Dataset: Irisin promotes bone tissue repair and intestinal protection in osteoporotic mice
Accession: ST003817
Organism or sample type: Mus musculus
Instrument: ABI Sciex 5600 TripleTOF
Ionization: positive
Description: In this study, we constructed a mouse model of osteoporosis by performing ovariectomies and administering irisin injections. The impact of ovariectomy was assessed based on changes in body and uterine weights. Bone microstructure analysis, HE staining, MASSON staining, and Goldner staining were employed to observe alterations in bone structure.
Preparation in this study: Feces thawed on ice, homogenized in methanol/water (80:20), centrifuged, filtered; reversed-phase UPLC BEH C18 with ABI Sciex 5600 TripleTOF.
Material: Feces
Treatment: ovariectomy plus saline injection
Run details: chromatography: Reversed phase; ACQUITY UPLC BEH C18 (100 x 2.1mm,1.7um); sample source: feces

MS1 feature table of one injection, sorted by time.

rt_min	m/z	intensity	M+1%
0.89	188.0230	5.1e6	-
0.89	174.0763	4.7e6	-
0.89	205.1187	4.1e6	-
0.89	321.0586	3.3e6	-
0.89	123.0441	3.3e6	-
0.89	100.1125	3.2e6	-
0.89	233.1500	3.2e6	-
0.89	146.9962	2.4e6	-
0.89	256.0586	2.4e6	-
0.89	245.0831	2.1e6	-
0.89	222.0801	2.0e6	-
0.89	270.1454	1.7e6	-
0.89	335.0952	1.6e6	-
0.89	271.0696	1.4e6	-
0.89	423.1097	1.2e6	-
0.89	101.5329	1.0e6	-
0.90	332.0748	1.0e7	-
0.90	175.1080	9.0e6	-
0.90	112.5391	6.0e6	-
0.90	119.5247	5.0e6	-
0.90	101.0036	4.8e6	-
0.90	102.0301	4.3e6	-
0.90	159.0281	3.6e6	-
0.90	316.1008	3.5e6	-
0.90	109.0199	2.9e6	-
0.90	225.0104	2.9e6	-
0.90	192.1386	2.8e6	-
0.90	258.0954	2.7e6	-
0.90	244.0588	2.6e6	-
0.90	94.5460	2.0e6	-
0.90	89.5233	1.9e6	-
0.90	185.0328	1.9e6	-
0.90	148.0430	1.7e6	-
0.90	110.5195	1.7e6	-
0.90	116.9774	1.7e6	-
0.90	106.0283	1.7e6	-
0.90	81.5212	1.6e6	-
0.90	187.0581	1.5e6	-
0.90	177.0001	1.4e6	-
0.90	160.0281	1.4e6	-
0.90	148.1169	1.3e6	-
0.90	99.5315	1.1e6	-
0.91	190.0714	9.5e6	-
0.91	175.0716	7.6e6	-
0.91	90.5264	6.9e6	-
0.91	156.0770	5.6e6	-
0.91	92.0260	4.9e6	-
0.91	147.0767	4.8e6	-
0.91	200.0323	3.1e6	-
0.91	101.5315	3.0e6	-
0.91	172.0607	2.6e6	-
0.91	180.0869	2.2e6	-
0.91	114.0404	2.1e6	-
0.91	160.0800	1.9e6	-
0.91	100.0147	1.6e6	-
0.91	382.0831	1.5e6	-
0.91	319.1616	1.5e6	-
0.91	88.5068	1.4e6	-
0.91	97.5120	1.3e6	-
0.91	332.0955	1.3e6	-
0.91	161.5441	1.3e6	-
0.91	122.0815	1.3e6	-
0.91	250.0927	1.3e6	-
0.91	138.0182	1.2e6	-
0.91	285.0851	1.2e6	-
0.92	112.0397	7.8e6	-
0.92	154.0501	3.1e6	-
0.92	276.1447	2.9e6	-
0.92	177.1066	2.9e6	-
0.92	122.0240	2.7e6	-
0.92	291.0493	1.6e6	-
0.92	112.8961	1.6e6	-
0.92	295.1504	1.4e6	-
0.92	227.0668	1.4e6	-
0.92	94.5473	1.3e6	-
0.93	299.0169	2.2e6	-
0.93	76.0400	2.0e6	-
0.93	229.0340	2.0e6	-
0.94	261.1086	1.2e6	-
0.94	202.0824	1.1e6	-
0.95	338.1562	9.0e6	14
0.95	106.0503	7.1e6	-
0.95	134.0450	6.6e6	-
0.95	220.0820	6.4e6	-
0.95	280.1033	5.5e6	-
0.95	282.1189	4.5e6	-
0.95	311.1170	2.4e6	-
0.95	262.0927	1.7e6	-
0.95	212.5691	1.3e6	-
0.95	369.1508	9.8e5	-
0.96	238.0925	2.4e6	-
0.96	313.0800	2.4e6	-
0.97	115.0390	1.3e6	-
0.99	292.1031	4.7e6	-
0.99	182.0300	3.0e6	-
0.99	98.5125	2.4e6	-
0.99	233.0508	1.8e6	-
0.99	126.0221	1.4e6	-
0.99	321.0671	1.3e6	-
1.01	83.0393	1.4e6	-
1.01	90.0919	1.1e6	-
1.02	205.9854	3.0e6	-
1.02	205.0822	1.2e6	-
1.03	190.0114	1.9e6	-
1.03	253.0824	1.3e6	-
1.04	89.0715	1.4e6	-
1.04	131.0452	1.2e6	-
1.05	168.0294	7.9e6	-
1.05	182.9855	1.2e6	-
1.06	183.0808	2.2e6	-
1.06	279.1599	2.0e6	-
1.06	111.0921	1.3e6	-
1.07	113.9640	2.0e6	-
1.07	163.0392	1.7e6	-
1.07	129.0548	1.5e6	-
1.07	163.1330	1.4e6	-
1.07	205.1955	1.3e6	-
1.08	125.0963	1.2e6	-
1.08	111.1172	1.1e6	-
1.10	143.0339	1.6e6	-
1.10	153.1275	1.5e6	-
1.10	143.1067	1.4e6	-
1.10	445.1207	1.4e6	-
1.10	123.1171	1.2e6	-
1.10	281.0515	1.1e6	-
1.10	135.0807	1.1e6	-
1.11	95.0860	1.9e6	-
1.12	80.0212	3.3e6	-
1.12	127.1119	1.8e6	-
1.12	117.0550	1.4e6	-
1.12	111.0444	1.4e6	-
1.13	245.0773	5.8e6	-
1.13	115.1120	4.0e6	-
1.13	157.0354	3.4e6	-
1.13	371.1016	2.2e6	-
1.13	221.1905	1.9e6	-
1.13	89.0603	1.9e6	-
1.13	107.0495	1.7e6	-
1.13	103.0394	1.2e6	-
1.13	209.0560	1.2e6	-
1.13	85.0654	1.0e6	-
1.14	223.0640	4.9e6	-
1.14	137.0588	4.8e6	-
1.14	115.0505	2.7e6	-
1.14	196.1006	1.5e6	-
1.14	91.0395	1.3e6	-
1.14	340.1254	1.2e6	-
1.14	142.0694	1.2e6	-
1.14	222.0363	9.7e5	-
1.15	169.0358	4.7e6	-
1.15	274.1035	3.0e6	-
1.15	123.0920	2.8e6	-
1.15	335.1453	2.4e6	-
1.15	121.0399	2.1e6	-
1.15	153.0602	1.9e6	-
1.15	87.1004	1.4e6	-
1.16	146.1540	1.0e7	-
1.16	216.2073	9.3e6	-
1.16	364.1365	8.4e6	-
1.16	224.1397	8.0e6	-
1.16	442.1923	7.4e6	-
1.16	455.1889	6.1e6	-
1.16	254.1251	6.1e6	-
1.16	217.1299	4.5e6	-
1.16	277.1400	4.3e6	-
1.16	130.0975	4.0e6	-
1.16	383.2292	4.0e6	-
1.16	290.1350	3.7e6	-
1.16	305.1347	3.6e6	-
1.16	321.1658	3.4e6	-
1.16	293.1709	3.1e6	-
1.16	85.0290	2.7e6	-
1.16	286.1514	2.7e6	-
1.16	234.1339	2.6e6	-
1.16	395.1670	2.5e6	-
1.16	208.1810	2.4e6	-
1.16	303.1555	2.3e6	-
1.16	331.1613	2.3e6	-
1.16	224.1031	2.1e6	-
1.16	216.0982	2.0e6	-
1.16	241.1297	1.9e6	-
1.16	324.1295	1.8e6	-
1.16	128.0819	1.4e6	-
1.16	315.1666	1.4e6	-
1.16	366.1403	1.3e6	-
1.17	126.0663	1.0e7	-
1.17	277.1762	1.0e7	-
1.17	255.1343	1.0e7	-
1.17	128.1071	1.0e7	-
1.17	231.0980	9.9e6	-
1.17	212.1396	9.7e6	-
1.17	244.1296	8.1e6	-
1.17	212.0919	7.6e6	-
1.17	331.1868	7.4e6	-
1.17	171.1493	7.3e6	-
1.17	226.1189	7.2e6	-
1.17	99.0921	7.1e6	-
1.17	175.1079	6.9e6	-
1.17	285.1449	6.4e6	-
1.17	260.1246	6.4e6	-
1.17	291.1554	6.1e6	-
1.17	110.0603	6.0e6	-
1.17	242.1137	5.9e6	-
1.17	175.1443	5.7e6	-
1.17	199.1079	5.7e6	-
1.17	125.0366	5.5e6	-
1.17	231.1343	5.1e6	-
1.17	351.1767	4.9e6	-
1.17	216.1234	4.8e6	-
1.17	296.1608	4.7e6	-
1.17	143.1179	4.6e6	-
1.17	286.1401	4.5e6	-
1.17	254.1138	4.5e6	-
1.17	155.0816	4.3e6	-
1.17	172.0970	4.3e6	-
1.17	203.1756	4.3e6	-
1.17	244.1184	4.2e6	-
1.17	175.0018	3.8e6	-
1.17	228.0870	3.6e6	-
1.17	273.1449	3.5e6	-
1.17	409.1824	3.4e6	-
1.17	158.1541	3.4e6	-
1.17	257.1135	3.4e6	-
1.17	159.1129	3.4e6	-
1.17	152.0707	3.4e6	-
1.17	257.1497	3.3e6	-
1.17	241.1187	3.3e6	-
1.17	272.1609	3.1e6	-
1.17	289.0855	3.1e6	-
1.17	100.1125	3.1e6	-
1.17	242.1502	3.0e6	-
1.17	304.1506	3.0e6	-
1.17	260.1609	3.0e6	-
1.17	198.0762	3.0e6	-
1.17	189.1599	3.0e6	-
1.17	176.1283	2.9e6	-
1.17	80.0500	2.9e6	-
1.17	96.0449	2.8e6	-
1.17	297.1452	2.8e6	-
1.17	271.1293	2.7e6	-
1.17	256.1297	2.7e6	-
1.17	313.1509	2.7e6	-
1.17	310.1501	2.7e6	-
1.17	255.0979	2.6e6	-
1.17	381.1871	2.5e6	-
1.17	95.0608	2.5e6	-
1.17	242.1618	2.5e6	-
1.17	198.1239	2.4e6	-
1.17	97.0765	2.4e6	-
1.17	365.1924	2.4e6	-
1.17	299.1605	2.4e6	-
1.17	195.1607	2.3e6	-
1.17	316.1508	2.2e6	-
1.17	301.1402	2.1e6	-
1.17	301.1508	2.1e6	-
1.17	412.1824	2.1e6	-
1.17	213.0875	2.1e6	-
1.17	331.1506	2.0e6	-
1.17	329.1711	2.0e6	-
1.17	317.1346	2.0e6	-
1.17	209.0924	1.9e6	-
1.17	258.1452	1.9e6	-
1.17	269.1140	1.9e6	-
1.17	287.1608	1.8e6	-
1.17	382.1715	1.8e6	-
1.17	342.1664	1.8e6	-
1.17	284.1607	1.8e6	-
1.17	287.1241	1.8e6	-
1.17	343.1502	1.7e6	-
1.17	361.1721	1.7e6	-
1.17	303.1191	1.7e6	-
1.17	109.0763	1.6e6	-
1.17	277.0925	1.6e6	-
1.17	288.1193	1.6e6	-
1.17	214.1077	1.4e6	-
1.18	157.1337	8.5e6	-
1.18	167.1181	7.8e6	-
1.18	235.1193	7.3e6	-
1.18	158.0925	6.8e6	-
1.18	160.1083	5.5e6	-
1.18	363.1589	5.5e6	28
1.18	398.1664	5.2e6	-
1.18	211.1192	5.1e6	-
1.18	229.1300	4.7e6	-
1.18	122.0239	4.6e6	-
1.18	208.0642	4.6e6	-
1.18	248.1496	4.4e6	-
1.18	252.1710	4.2e6	-
1.18	160.0606	3.7e6	-
1.18	149.1075	3.6e6	-
1.18	491.2476	3.5e6	-
1.18	181.0973	3.4e6	-
1.18	226.0717	3.3e6	-
1.18	245.1499	3.1e6	-
1.18	246.0979	3.1e6	-
1.18	198.1127	3.0e6	-
1.18	349.1609	3.0e6	-
1.18	155.1180	2.9e6	-
1.18	319.1506	2.7e6	-
1.18	257.1249	2.6e6	-
1.18	297.1560	2.5e6	-
1.18	197.0923	2.5e6	-
1.18	315.1553	2.3e6	-
1.18	367.1835	2.2e6	-
1.18	298.1763	2.2e6	-
1.18	374.1928	2.1e6	-
1.18	260.1135	2.1e6	-
1.18	223.1445	1.9e6	-
1.18	142.0500	1.7e6	-
1.18	363.1767	1.6e6	-
1.18	255.1453	1.5e6	-
1.18	290.1241	1.2e6	-
1.19	227.1030	7.5e6	-
1.19	113.1076	5.3e6	-
1.19	242.1026	5.2e6	-
1.19	110.0352	4.3e6	-
1.19	337.1607	4.1e6	-
1.19	271.1656	3.0e6	-
1.19	341.1713	2.8e6	-
1.19	164.0740	2.8e6	-
1.19	474.1645	2.4e6	-
1.19	253.1663	2.0e6	-
1.19	407.1664	1.9e6	-
1.19	357.1771	1.8e6	-
1.19	302.1350	1.8e6	-
1.19	224.1761	1.8e6	-
1.19	100.0397	1.6e6	-
1.19	271.1405	1.5e6	-
1.19	408.1984	1.4e6	-
1.21	333.1484	1.0e7	19
1.21	282.1011	9.2e6	19
1.21	138.0549	8.5e6	-
1.21	144.0656	7.8e6	-
1.21	269.1500	7.6e6	-
1.21	215.1394	7.3e6	-
1.21	86.0606	6.5e6	-
1.21	195.1130	5.3e6	-
1.21	231.1455	5.1e6	-
1.21	154.0380	4.6e6	-
1.21	211.1081	4.3e6	-
1.21	274.0926	4.3e6	-
1.21	147.0765	4.2e6	-
1.21	362.0864	4.2e6	-
1.21	214.1188	3.4e6	-
1.21	267.1454	3.3e6	-
1.21	167.0817	3.0e6	-
1.21	375.1907	2.9e6	-
1.21	270.0977	2.9e6	-
1.21	201.1599	2.9e6	-
1.21	204.1344	2.8e6	-
1.21	264.0905	2.8e6	-
1.21	243.0980	2.6e6	-
1.21	361.1401	2.5e6	-
1.21	218.1137	2.5e6	-
1.21	97.0289	2.4e6	-
1.21	162.0583	2.2e6	-
1.21	222.0800	2.2e6	-
1.21	283.1294	2.0e6	-
1.21	141.1022	2.0e6	-
1.21	244.0820	1.8e6	-
1.21	258.0972	1.7e6	-
1.21	223.1080	1.5e6	-
1.21	220.1546	1.4e6	-
1.21	297.0830	1.3e6	-
1.22	215.1030	8.1e6	-
1.22	213.1236	6.6e6	-
1.22	120.0658	6.1e6	-
1.22	417.1873	5.6e6	-
1.22	274.0690	3.6e6	-
1.22	168.0293	3.3e6	-
1.22	191.0453	3.2e6	-
1.22	174.1490	2.9e6	-
1.22	379.1716	2.7e6	-
1.22	179.0818	2.3e6	-
1.22	180.1365	2.2e6	-
1.22	198.0875	2.1e6	-
1.22	251.1757	1.8e6	-
1.22	330.1552	1.4e6	-
1.23	154.0499	9.5e6	-
1.23	211.1443	8.6e6	-
1.23	245.1611	5.1e6	-
1.23	339.1669	4.8e6	-
1.23	338.1460	3.5e6	-
1.23	152.1071	2.8e6	-
1.23	218.0849	2.6e6	-
1.23	200.0555	2.1e6	-
1.23	261.1813	1.7e6	-
1.24	269.1611	6.5e6	-
1.24	318.1201	5.4e6	-
1.24	82.5377	5.1e6	-
1.24	410.1676	4.0e6	-
1.24	246.1448	3.9e6	-
1.24	202.1187	3.3e6	-
1.24	506.1874	2.9e6	-
1.24	202.0712	2.9e6	-
1.24	186.1127	2.8e6	-
1.24	169.0973	2.4e6	-
1.24	151.0354	2.1e6	-
1.24	168.1021	1.8e6	-
1.24	145.0971	1.5e6	-
